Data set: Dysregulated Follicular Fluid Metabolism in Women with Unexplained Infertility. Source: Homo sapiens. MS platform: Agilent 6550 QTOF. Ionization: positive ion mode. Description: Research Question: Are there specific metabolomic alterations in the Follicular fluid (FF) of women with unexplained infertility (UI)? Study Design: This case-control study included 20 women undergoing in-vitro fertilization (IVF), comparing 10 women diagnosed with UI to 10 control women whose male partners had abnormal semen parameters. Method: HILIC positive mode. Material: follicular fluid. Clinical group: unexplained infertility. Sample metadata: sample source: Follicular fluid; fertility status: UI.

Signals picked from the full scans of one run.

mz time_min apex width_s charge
200.038 8.10 3.9e3 58 -
365.189 8.10 3.7e3 681 -
220.079 8.10 2.7e3 62 -
202.115 8.18 2.6e3 100 -
447.223 8.18 1.9e3 23 -
404.143 8.23 5.4e3 118 -
600.353 8.23 4.4e3 115 -
277.110 8.23 4.0e3 43 -
275.275 8.23 3.5e3 310 -
427.300 8.23 2.4e3 44 -
111.074 8.29 5.1e3 136 -
264.104 8.29 3.7e3 82 -
474.235 8.29 2.9e3 122 -
339.162 8.29 2.8e3 47 -
353.223 8.29 2.4e3 62 -
111.053 8.38 9.5e3 85 -
157.078 8.38 8.1e3 107 -
334.108 8.38 3.9e3 115 -
575.322 8.38 2.6e3 104 -
615.365 8.43 2.2e3 82 -
492.284 8.43 2.1e3 35 -
371.216 8.43 1.9e3 35 -
250.077 8.50 1.1e4 122 -
276.103 8.50 7.7e3 66 -
302.303 8.50 4.2e3 263 -
465.240 8.50 2.7e3 85 -
477.251 8.50 2.4e3 108 -
154.132 8.50 2.4e3 118 -
284.328 8.50 2.3e3 77 -
333.177 8.55 2.3e3 70 -
388.251 8.55 2.2e3 58 -
531.403 8.64 4.9e3 133 -
267.111 8.64 3.2e3 36 -
253.145 8.64 3.0e3 27 -
267.134 8.64 2.5e3 36 -
363.174 8.64 2.4e3 55 -
470.132 8.64 2.3e3 90 -
549.301 8.64 2.0e3 20 -
538.302 8.64 2.0e3 27 -
377.001 8.69 3.3e3 257 -
